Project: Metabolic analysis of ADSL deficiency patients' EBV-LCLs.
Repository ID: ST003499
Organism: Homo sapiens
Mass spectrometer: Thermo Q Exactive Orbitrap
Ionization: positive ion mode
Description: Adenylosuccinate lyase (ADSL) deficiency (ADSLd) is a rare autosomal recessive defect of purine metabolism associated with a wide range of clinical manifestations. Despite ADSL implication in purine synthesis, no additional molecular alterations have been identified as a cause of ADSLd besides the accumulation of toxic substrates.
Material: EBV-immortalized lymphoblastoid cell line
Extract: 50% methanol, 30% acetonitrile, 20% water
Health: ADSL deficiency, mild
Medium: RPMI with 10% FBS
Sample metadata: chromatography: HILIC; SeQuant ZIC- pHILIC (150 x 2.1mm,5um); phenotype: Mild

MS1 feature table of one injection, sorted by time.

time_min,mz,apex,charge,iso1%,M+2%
13.14,590.090,8.1e4,-,-,-
13.14,537.166,7.5e4,-,-,-
13.16,212.128,1.9e5,-,-,-
13.16,831.587,1.8e5,2,60,-
13.16,570.999,1.8e5,-,-,-
13.16,746.099,1.6e5,-,-,-
13.16,220.118,1.1e5,-,-,-
13.16,844.251,9.6e4,3,153,-
13.16,710.937,8.5e4,-,-,-
13.18,444.032,1.3e5,-,-,-
13.18,844.752,1.1e5,-,-,-
13.20,315.158,2.6e5,-,-,-
13.20,112.051,2.4e5,-,-,-
13.20,529.987,1.8e5,-,-,-
13.20,723.931,1.3e5,-,-,-
13.20,175.108,1.1e5,-,-,-
13.20,622.070,1.0e5,-,-,-
13.20,559.159,8.2e4,-,-,-
13.20,86.096,8.1e4,-,-,-
13.22,212.087,4.1e5,-,-,-
13.22,270.181,1.8e5,-,-,-
13.22,623.318,1.5e5,-,-,-
13.22,156.102,1.4e5,-,-,-
13.22,198.124,1.4e5,-,-,-
13.22,212.079,1.2e5,-,-,-
13.22,306.181,8.6e4,-,-,-
13.22,703.502,7.6e4,-,-,-
13.24,827.755,5.0e5,-,-,-
13.24,404.026,2.4e5,-,-,-
13.24,623.193,2.3e5,-,-,-
13.24,830.587,1.4e5,-,-,-
13.24,164.921,1.2e5,-,-,-
13.26,175.144,5.8e5,-,-,-
13.26,623.568,1.6e5,-,-,-
13.26,212.082,1.6e5,-,-,-
13.26,142.939,1.5e5,-,-,-
13.26,271.166,1.2e5,-,-,-
13.26,724.217,9.8e4,-,-,-
13.26,263.087,9.1e4,-,-,-
13.26,118.091,7.4e4,-,-,-
13.29,621.068,6.0e5,-,-,-
13.29,711.933,1.8e5,-,-,-
13.29,262.898,1.4e5,-,-,-
13.29,248.097,1.2e5,-,-,-
13.29,183.965,7.7e4,-,-,-
13.29,211.108,7.2e4,-,-,-
13.31,710.507,9.1e5,-,-,-
13.31,831.088,1.8e5,-,-,-
13.31,830.921,1.8e5,-,-,-
13.31,249.072,1.4e5,-,-,-
13.31,623.695,9.8e4,-,-,-
13.31,707.649,8.1e4,-,-,-
13.33,621.820,4.0e5,-,-,-
13.33,712.219,3.8e5,-,-,-
13.33,831.753,1.5e5,-,-,-
13.33,496.421,8.4e4,-,-,-
13.33,246.110,7.5e4,-,-,-
13.33,181.097,7.4e4,-,-,-
13.35,828.758,4.8e5,-,-,-
13.35,98.984,3.8e5,-,-,-
13.35,712.363,3.5e5,-,-,-
13.35,188.116,9.8e4,-,-,-
13.35,85.051,8.7e4,-,-,-
13.35,302.147,7.4e4,-,-,-
13.39,156.077,1.5e5,-,-,-
13.39,399.145,1.5e5,-,-,-
13.39,712.792,1.4e5,-,-,-
13.39,237.196,7.6e4,-,-,-
13.39,269.111,7.3e4,-,-,-
13.41,247.094,7.6e5,-,-,-
13.41,261.121,5.1e5,1,16,-
13.41,830.756,2.2e5,2,60,-
13.43,208.128,8.5e4,-,-,-
13.46,623.444,2.7e5,-,-,-
13.46,621.945,2.3e5,-,-,-
13.46,212.105,2.0e5,-,-,-
13.46,432.068,7.2e4,-,-,-
13.48,831.422,8.7e4,-,-,-
13.50,220.925,1.0e5,-,-,-
13.50,372.187,9.5e4,-,-,-
13.52,712.506,2.7e5,-,-,-
13.52,200.128,1.2e5,-,-,-
13.52,703.644,9.6e4,-,-,-
13.52,832.253,7.2e4,-,-,-
13.54,139.050,1.3e5,-,-,-
13.54,143.107,7.6e4,-,-,-
13.56,712.649,2.4e5,-,-,-
13.56,212.109,8.3e4,-,-,-
13.56,404.848,8.2e4,-,-,-
13.58,712.076,3.2e5,-,-,-
13.58,212.063,1.0e5,-,-,-
13.60,103.087,2.0e5,-,-,-
13.60,212.106,1.9e5,-,-,-
13.60,335.158,8.3e4,-,-,-
13.64,445.165,9.9e4,-,-,-
13.67,164.128,8.2e5,-,-,-
13.67,623.694,1.1e5,-,-,-
13.69,617.948,8.2e4,-,-,-
13.69,204.148,7.3e4,-,-,-
13.73,284.889,2.1e5,-,-,-
13.73,444.032,1.2e5,-,-,-
13.73,340.884,9.8e4,-,-,-
13.73,205.155,9.6e4,-,-,-
13.73,319.898,8.3e4,-,-,-
13.75,341.881,8.5e4,-,-,-
13.75,168.065,7.2e4,-,-,-
13.77,610.183,8.5e4,-,-,-
13.79,192.123,7.8e4,-,-,-
13.79,191.082,7.3e4,-,-,-
13.81,269.111,9.7e4,-,-,-
13.81,484.976,9.2e4,-,-,-
13.84,502.003,2.2e5,-,-,-
13.84,161.129,2.2e5,-,-,-
13.84,388.190,1.7e5,-,-,-
13.84,623.569,1.2e5,-,-,-
13.88,268.104,8.1e4,-,-,-
13.90,275.104,1.9e5,-,-,-
13.90,306.871,1.3e5,-,-,-
13.90,168.066,8.8e4,-,-,-
13.92,98.984,3.6e5,-,-,-
13.92,113.071,9.8e4,-,-,-
13.96,212.082,8.9e4,-,-,-
13.96,211.108,7.7e4,-,-,-
13.99,216.067,3.8e5,-,-,-
13.99,214.647,2.4e5,-,-,-
13.99,212.064,1.2e5,-,-,-
13.99,250.038,9.6e4,-,-,-
13.99,154.044,9.4e4,-,-,-
13.99,244.079,9.2e4,-,-,-
13.99,124.076,8.1e4,-,-,-
13.99,221.139,7.5e4,-,-,-
13.99,155.107,7.4e4,-,-,-
14.01,139.050,1.5e5,-,-,-
14.01,186.113,1.3e5,-,-,-
14.01,118.091,7.5e4,-,-,-
14.01,206.140,7.4e4,-,-,-
14.01,150.128,7.3e4,-,-,-
14.03,212.106,2.1e5,-,-,-
14.03,184.133,8.7e4,-,-,-
14.05,169.097,1.1e5,-,-,-
14.05,268.154,7.5e4,-,-,-
14.07,191.128,8.4e4,-,-,-
14.11,298.187,2.7e5,-,-,-
14.11,139.050,1.5e5,-,-,-
14.14,164.930,7.1e5,-,-,-
14.14,537.166,7.3e4,-,-,-
14.14,598.068,7.2e4,-,-,-
14.18,240.171,7.8e4,-,-,-
14.20,357.250,3.9e5,1,18,-
14.24,179.128,3.9e5,-,-,-
14.24,98.984,3.7e5,-,-,-
14.24,405.200,2.4e5,1,28,-
14.24,830.754,1.3e5,1,55,-
14.24,452.395,9.4e4,-,-,-
14.24,168.066,8.8e4,-,-,-
14.24,198.185,7.2e4,-,-,-
14.24,254.994,7.2e4,-,-,-
14.26,239.932,1.7e5,-,-,-
14.35,204.923,1.6e5,-,-,-
14.37,243.158,3.2e5,-,-,-
14.37,621.820,9.7e4,-,-,-
14.37,187.097,7.8e4,-,-,-
14.39,226.905,2.0e5,-,-,-
14.48,98.984,3.7e5,-,-,-
14.48,115.087,3.7e5,-,-,-
14.50,242.907,8.7e4,-,-,-
14.50,156.066,8.2e4,-,-,-
14.50,267.159,7.6e4,-,-,-
14.54,217.950,1.5e5,-,-,-
14.56,186.912,2.3e5,-,-,-
14.56,199.132,8.4e4,-,-,-
14.65,144.102,9.0e5,1,8,-
14.65,189.135,2.6e5,-,-,-
14.65,186.124,1.8e5,-,-,-
14.65,151.033,1.4e5,-,-,-
14.65,183.112,8.4e4,-,-,-
14.67,712.506,7.9e4,-,-,-
14.67,223.133,7.4e4,-,-,-
14.67,408.368,7.2e4,-,-,-
14.69,87.092,3.6e5,-,-,-
14.73,175.144,2.3e5,-,-,-
14.77,255.098,2.8e5,-,-,-
14.82,250.051,6.6e5,-,-,-
14.82,129.127,8.9e4,-,-,-
14.82,155.054,8.2e4,-,-,-
14.84,344.059,2.2e5,-,-,-
14.86,193.095,1.8e5,-,-,-
14.86,244.191,7.2e4,-,-,-
14.90,98.984,4.0e5,-,-,-
14.90,168.102,8.9e4,-,-,-
14.92,260.880,1.3e5,-,-,-
14.92,212.064,9.5e4,-,-,-
14.92,211.108,7.9e4,-,-,-
14.94,335.158,9.1e4,-,-,-
14.94,262.144,7.2e4,-,-,-
14.97,117.091,8.8e4,-,-,-
14.97,380.337,7.3e4,-,-,-
15.01,158.173,1.4e5,-,-,-
15.01,348.990,1.0e5,-,-,-
15.01,178.107,8.4e4,-,-,-
